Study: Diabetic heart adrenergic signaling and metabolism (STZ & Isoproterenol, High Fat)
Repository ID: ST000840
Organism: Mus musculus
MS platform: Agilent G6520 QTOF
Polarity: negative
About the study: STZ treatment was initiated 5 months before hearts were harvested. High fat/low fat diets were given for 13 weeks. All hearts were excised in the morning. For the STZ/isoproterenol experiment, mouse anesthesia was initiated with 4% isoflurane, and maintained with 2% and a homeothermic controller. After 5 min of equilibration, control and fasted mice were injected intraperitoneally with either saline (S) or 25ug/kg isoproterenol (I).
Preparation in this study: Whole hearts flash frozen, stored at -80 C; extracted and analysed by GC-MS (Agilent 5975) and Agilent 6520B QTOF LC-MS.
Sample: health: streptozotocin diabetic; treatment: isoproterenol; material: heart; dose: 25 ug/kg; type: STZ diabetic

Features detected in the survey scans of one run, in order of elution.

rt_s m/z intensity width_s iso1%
1204 562.959 1.2e3 11 -
1205 435.052 1.5e3 12 -
1205 421.970 1.3e3 11 -
1205 251.117 1.3e3 7 -
1205 138.973 1.1e3 17 -
1205 372.039 1.1e3 13 -
1205 1112.945 9.5e2 17 -
1205 439.038 9.4e2 11 -
1206 450.015 3.4e3 12 25
1206 428.035 2.8e3 11 -
1206 390.006 1.4e3 12 -
1206 653.120 1.4e3 10 -
1206 737.060 1.3e3 10 40
1206 384.992 1.1e3 7 -
1206 657.944 1.1e3 11 -
1206 483.976 1.0e3 9 -
1206 730.095 1.0e3 11 -
1206 386.007 8.2e2 11 -
1207 731.051 4.4e3 10 29
1207 210.992 4.2e3 12 -
1207 561.958 4.1e3 10 -
1207 360.060 3.0e3 13 -
1207 419.973 2.6e3 12 -
1207 150.972 1.7e3 12 -
1207 509.980 1.5e3 11 29
1207 1062.134 1.4e3 9 50
1207 513.025 1.2e3 9 -
1207 383.043 1.1e3 10 -
1207 432.005 1.1e3 13 -
1207 483.981 1.1e3 9 -
1207 421.015 9.3e2 5 -
1207 1040.150 9.0e2 9 51
1208 753.054 2.3e3 8 33
1208 717.056 1.3e3 6 -
1208 192.981 1.2e3 13 -
1208 581.960 1.2e3 9 -
1208 365.005 1.1e3 11 -
1208 701.083 1.0e3 11 36
1208 516.032 8.8e2 10 -
1208 449.016 8.1e2 11 -
1209 576.055 2.6e3 7 -
1209 704.128 2.5e3 9 -
1209 707.119 1.0e3 11 -
1209 254.020 9.8e2 8 -
1210 835.031 8.1e2 5 -
1211 588.053 1.8e3 10 -
1211 604.049 1.7e3 9 -
1211 601.927 1.1e3 7 -
1211 481.015 9.6e2 5 -
1211 529.977 9.5e2 9 -
1212 481.971 4.0e3 7 19
1212 459.984 3.6e3 6 14
1212 459.036 2.3e3 7 -
1212 485.972 1.7e3 7 -
1212 585.952 1.5e3 6 -
1212 683.929 9.6e2 8 -
1213 583.950 1.1e3 4 -
1214 114.927 2.7e3 10 -
1214 200.940 8.1e2 6 -
1215 318.859 9.2e2 5 -
1216 121.024 1.8e3 9 -
1216 414.831 1.1e3 21 -
1217 254.967 3.9e3 7 -
1217 1033.910 3.3e3 9 24
1217 165.011 1.3e3 8 -
1218 330.868 2.2e3 7 -
1218 454.814 1.3e3 7 -
1218 531.256 9.9e2 50 -
1219 450.818 1.4e3 47 -
1219 428.839 8.2e2 20 -
1220 232.897 3.9e3 19 -
1220 96.964 3.1e3 31 -
1220 434.818 1.9e3 9 -
1220 280.898 1.1e3 8 -
1220 298.857 1.1e3 24 -
1220 134.917 1.1e3 10 -
1221 237.892 1.2e3 34 -
1221 360.862 9.5e2 24 -
1222 514.763 1.1e3 21 -
1222 256.892 1.0e3 36 -
1222 412.854 9.8e2 13 -
1223 1017.939 2.2e3 26 28
1223 454.807 1.6e3 27 -
1224 78.955 4.5e3 49 -
1224 392.844 1.4e3 29 -
1224 238.892 1.2e3 35 -
1224 220.891 1.0e3 18 -
1224 196.904 8.3e2 5 -
1225 118.945 2.7e3 52 -
1225 372.838 1.9e3 10 -
1225 376.828 1.3e3 28 -
1225 178.878 1.3e3 28 -
1225 476.811 1.2e3 12 -
1225 280.897 1.2e3 26 -
1225 291.019 8.8e2 35 -
1225 396.836 8.0e2 13 -
1226 336.874 3.1e3 40 13
1226 330.872 2.0e3 6 -
1227 436.803 2.1e3 30 -
1227 358.868 1.2e3 25 -
